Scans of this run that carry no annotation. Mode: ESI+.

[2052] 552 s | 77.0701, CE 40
vs [50-100%]:
59.0598	60.0438	77.0701

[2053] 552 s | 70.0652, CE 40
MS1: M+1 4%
vs [50-100%]:
70.0652
w [0-4%]:
68.0496

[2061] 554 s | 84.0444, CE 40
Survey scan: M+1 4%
vs [50-100%]:
84.0443
s [15-50%]:
56.0498

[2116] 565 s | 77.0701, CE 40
vs [50-100%]:
59.0598	60.0438	77.0701

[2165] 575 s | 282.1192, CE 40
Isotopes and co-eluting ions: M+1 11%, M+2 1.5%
vs [50-100%]:
150.0773

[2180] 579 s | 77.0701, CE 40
vs [50-100%]:
59.0598	60.0437	77.0700

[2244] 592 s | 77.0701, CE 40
vs [50-100%]:
59.0598	60.0438	77.0700

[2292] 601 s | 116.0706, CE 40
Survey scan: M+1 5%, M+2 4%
vs [50-100%]:
70.0651
s [15-50%]:
116.0705

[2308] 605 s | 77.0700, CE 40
vs [50-100%]:
59.0598	60.0438	77.0700

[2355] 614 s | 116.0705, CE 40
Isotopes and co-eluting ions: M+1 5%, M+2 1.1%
vs [50-100%]:
70.0652
s [15-50%]:
116.0706

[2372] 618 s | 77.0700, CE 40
vs [50-100%]:
59.0598	60.0437	77.0701

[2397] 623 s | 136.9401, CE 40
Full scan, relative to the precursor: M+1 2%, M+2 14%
vs [50-100%]:
70.0444	73.9003	103.1303

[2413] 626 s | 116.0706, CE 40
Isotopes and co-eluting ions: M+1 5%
vs [50-100%]:
70.0651
s [15-50%]:
116.0706

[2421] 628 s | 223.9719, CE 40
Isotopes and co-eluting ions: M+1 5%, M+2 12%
vs [50-100%]:
142.0349
s [15-50%]:
69.0378	94.9293	160.0458

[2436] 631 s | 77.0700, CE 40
vs [50-100%]:
59.0598	60.0438	77.0701

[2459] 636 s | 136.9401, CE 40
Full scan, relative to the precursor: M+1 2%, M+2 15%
vs [50-100%]:
50.6472	51.4341	66.5201	69.6587	71.5411	72.3465	73.5537	81.1787	85.3634	99.4898	100.1087	115.8251

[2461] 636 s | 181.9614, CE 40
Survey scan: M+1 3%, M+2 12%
vs [50-100%]:
94.9294
s [15-50%]:
50.9918	60.0839	101.0341

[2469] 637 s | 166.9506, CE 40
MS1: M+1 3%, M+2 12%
vs [50-100%]:
103.0058	121.0841	122.0711	139.0978	150.0912
s [15-50%]:
74.0235	81.0449	84.9950	126.0224	156.1339

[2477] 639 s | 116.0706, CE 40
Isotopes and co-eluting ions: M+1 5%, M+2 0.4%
vs [50-100%]:
70.0652
s [15-50%]:
116.0706

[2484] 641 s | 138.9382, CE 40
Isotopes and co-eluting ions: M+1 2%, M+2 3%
vs [50-100%]:
53.8201	62.9924	99.5816

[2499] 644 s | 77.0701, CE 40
vs [50-100%]:
59.0598	60.0437	77.0700

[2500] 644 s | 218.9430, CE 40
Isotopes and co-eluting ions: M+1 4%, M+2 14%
vs [50-100%]:
136.9402
m [4-15%]:
57.0305	69.2386	81.5307	180.2387

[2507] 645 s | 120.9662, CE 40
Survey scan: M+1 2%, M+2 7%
vs [50-100%]:
51.6165	59.1582	69.3812	70.2580	77.0876	82.0117	83.3458

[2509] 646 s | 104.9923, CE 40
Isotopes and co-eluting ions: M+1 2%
vs [50-100%]:
51.5005	77.4097

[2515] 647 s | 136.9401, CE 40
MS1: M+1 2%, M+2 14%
vs [50-100%]:
72.9005	77.0446	111.9247	117.0764

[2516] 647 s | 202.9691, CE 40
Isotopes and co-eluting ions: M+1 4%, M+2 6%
vs [50-100%]:
112.1120	129.1387
s [15-50%]:
120.9658	125.8838

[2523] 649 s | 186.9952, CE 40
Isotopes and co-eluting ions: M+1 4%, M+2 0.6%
vs [50-100%]:
104.9923
w [0-4%]:
57.5993	138.1436	142.6589	147.6546	155.4480	158.5430	160.6843	173.3271

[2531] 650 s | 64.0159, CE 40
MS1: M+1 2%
vs [50-100%]:
54.3406

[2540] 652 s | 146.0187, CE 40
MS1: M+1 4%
vs [50-100%]:
104.9923
s [15-50%]:
57.0337	72.0807

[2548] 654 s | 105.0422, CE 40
vs [50-100%]:
57.1868	85.8364	99.8709	103.4447

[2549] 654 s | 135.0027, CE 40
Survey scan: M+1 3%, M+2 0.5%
vs [50-100%]:
135.0035
s [15-50%]:
53.4853	66.6902	67.5719	68.4596	70.8164	75.5114	79.4302	89.7694	115.5740

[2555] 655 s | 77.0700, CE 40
vs [50-100%]:
59.0598	60.0438	77.0700

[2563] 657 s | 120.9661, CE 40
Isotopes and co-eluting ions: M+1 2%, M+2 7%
vs [50-100%]:
60.0857	90.0427

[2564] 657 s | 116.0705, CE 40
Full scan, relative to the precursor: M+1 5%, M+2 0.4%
vs [50-100%]:
70.0651
s [15-50%]:
116.0705

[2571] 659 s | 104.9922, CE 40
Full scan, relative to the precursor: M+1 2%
vs [50-100%]:
55.2898	93.0682	100.0662

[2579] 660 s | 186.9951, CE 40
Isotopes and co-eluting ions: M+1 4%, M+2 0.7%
vs [50-100%]:
104.9923
m [4-15%]:
51.4945	69.2556	81.1341	101.0599	106.7341	119.7825	164.5911	167.2483
w [0-4%]:
51.6960	65.8871

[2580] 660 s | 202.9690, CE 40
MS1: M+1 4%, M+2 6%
vs [50-100%]:
66.2136	66.6591	69.2370	69.8072	72.7232	75.8053	82.8398	84.0326	111.7553	123.8018	129.1374

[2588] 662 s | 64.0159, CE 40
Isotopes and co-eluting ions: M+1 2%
vs [50-100%]:
50.7807	51.2751	60.9717	61.2008

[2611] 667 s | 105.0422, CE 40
vs [50-100%]:
68.2981	68.6077	71.7986	73.9532	80.0902	85.1220	90.5524

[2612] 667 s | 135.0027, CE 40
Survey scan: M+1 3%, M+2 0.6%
vs [50-100%]:
135.0028
s [15-50%]:
51.5713	60.7404	62.0240	64.4852	68.4563	83.9733

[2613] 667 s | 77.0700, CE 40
vs [50-100%]:
59.0598	60.0438	77.0700

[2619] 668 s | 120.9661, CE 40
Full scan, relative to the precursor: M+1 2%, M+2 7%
vs [50-100%]:
54.4723	65.1893	82.2610	100.2138	100.2963	109.2416

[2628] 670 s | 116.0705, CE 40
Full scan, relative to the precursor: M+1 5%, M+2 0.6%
vs [50-100%]:
70.0651
s [15-50%]:
116.0705

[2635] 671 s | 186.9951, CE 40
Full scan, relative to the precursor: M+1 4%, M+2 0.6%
vs [50-100%]:
104.9922
w [0-4%]:
76.0557

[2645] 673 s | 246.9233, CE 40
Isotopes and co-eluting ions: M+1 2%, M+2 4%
vs [50-100%]:
164.9202
w [0-4%]:
104.9922

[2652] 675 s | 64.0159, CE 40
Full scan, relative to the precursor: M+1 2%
vs [50-100%]:
50.6615

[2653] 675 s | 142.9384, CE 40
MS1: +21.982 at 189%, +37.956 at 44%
vs [50-100%]:
64.2749	123.4461

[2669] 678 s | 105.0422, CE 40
vs [50-100%]:
62.7179	76.1884

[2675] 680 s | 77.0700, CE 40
vs [50-100%]:
59.0598	60.0438	77.0700

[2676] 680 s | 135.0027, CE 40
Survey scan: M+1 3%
vs [50-100%]:
68.4369	82.7797	135.0023
s [15-50%]:
54.0371	57.0647	61.3484	61.5768	67.2369	111.2861	121.3493

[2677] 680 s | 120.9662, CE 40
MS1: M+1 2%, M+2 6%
vs [50-100%]:
50.6169	84.6126	103.6275

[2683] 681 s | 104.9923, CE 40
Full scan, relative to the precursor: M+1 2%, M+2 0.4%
vs [50-100%]:
52.1420	53.5652	59.7842	74.3249	86.6551	97.2075	98.1139	98.8622

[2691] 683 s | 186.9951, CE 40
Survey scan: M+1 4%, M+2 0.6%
vs [50-100%]:
104.9922
m [4-15%]:
105.7010
w [0-4%]:
72.6379	80.6582	122.4329

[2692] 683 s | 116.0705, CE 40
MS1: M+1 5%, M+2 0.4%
vs [50-100%]:
70.0651
s [15-50%]:
116.0705

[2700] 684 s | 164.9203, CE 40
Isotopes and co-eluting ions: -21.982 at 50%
vs [50-100%]:
164.9204
s [15-50%]:
82.9977	101.0081	124.0242

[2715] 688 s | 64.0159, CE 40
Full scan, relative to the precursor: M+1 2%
vs [50-100%]:
53.1374	53.5373	54.6903	54.7887

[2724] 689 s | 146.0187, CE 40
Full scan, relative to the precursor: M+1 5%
vs [50-100%]:
104.9922
s [15-50%]:
72.0809
m [4-15%]:
69.9385	112.8580

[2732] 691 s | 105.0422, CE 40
vs [50-100%]:
53.9863	56.6146	83.5467

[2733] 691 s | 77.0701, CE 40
vs [50-100%]:
59.0598	60.0437	77.0700

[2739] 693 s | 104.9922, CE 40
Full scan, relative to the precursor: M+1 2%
vs [50-100%]:
52.9052	62.9981	81.8947

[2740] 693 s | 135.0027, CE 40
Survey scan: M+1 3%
vs [50-100%]:
90.1785	116.6272	135.0029

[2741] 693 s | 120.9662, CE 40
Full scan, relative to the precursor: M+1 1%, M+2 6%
vs [50-100%]:
61.3803	61.7988	83.4991	84.4647	99.7943	111.5738

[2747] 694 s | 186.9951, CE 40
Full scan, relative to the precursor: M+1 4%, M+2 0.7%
vs [50-100%]:
104.9922
w [0-4%]:
52.9545	67.0627	107.1233

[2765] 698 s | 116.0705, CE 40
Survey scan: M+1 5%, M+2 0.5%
vs [50-100%]:
70.0652
s [15-50%]:
116.0706

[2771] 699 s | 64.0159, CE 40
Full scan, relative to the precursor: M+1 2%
vs [50-100%]:
50.4483

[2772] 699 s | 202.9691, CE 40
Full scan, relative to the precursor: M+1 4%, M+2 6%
vs [50-100%]:
112.1121
s [15-50%]:
80.1031	129.1387	163.1032

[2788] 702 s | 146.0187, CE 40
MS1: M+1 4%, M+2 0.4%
vs [50-100%]:
104.9924
s [15-50%]:
72.0807
m [4-15%]:
57.0336	77.0387

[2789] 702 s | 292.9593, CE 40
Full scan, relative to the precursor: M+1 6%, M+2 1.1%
vs [50-100%]:
128.9534

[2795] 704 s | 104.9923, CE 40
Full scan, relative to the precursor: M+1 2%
vs [50-100%]:
67.4618	68.9713	76.7605	90.2922	96.4085

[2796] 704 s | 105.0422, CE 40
vs [50-100%]:
53.7521	55.8761	57.0358	60.7540	62.1741	70.3317	95.5141	96.0146

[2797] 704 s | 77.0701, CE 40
vs [50-100%]:
59.0598	60.0438	77.0701

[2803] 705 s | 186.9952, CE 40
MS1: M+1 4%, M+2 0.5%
vs [50-100%]:
104.9923
w [0-4%]:
50.9045	167.8871

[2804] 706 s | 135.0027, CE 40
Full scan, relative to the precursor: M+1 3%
vs [50-100%]:
58.6162	70.7575	72.2218	73.5907	102.3734	108.3739	135.0030

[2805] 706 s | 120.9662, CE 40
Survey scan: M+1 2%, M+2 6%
vs [50-100%]:
54.3531	61.4629	70.6831	77.7913	81.6976

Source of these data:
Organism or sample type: Mus musculus
Acquired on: Thermo Q Exactive Orbitrap
Extract: 80% methanol
Treatment: none (no isotopic labeling)
Strain: Rx-GFP knock-in EB5 embryonic stem cell line
Genotype: wild type
Material: embryonic stem cell derived eye organoids
Run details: chromatography: HILIC; XBridge BEH Amide (100 x 3.0mm, 3.5um)
Data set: Natural abundance of isotopic metabolite detection in mouse eye orgnaoids.
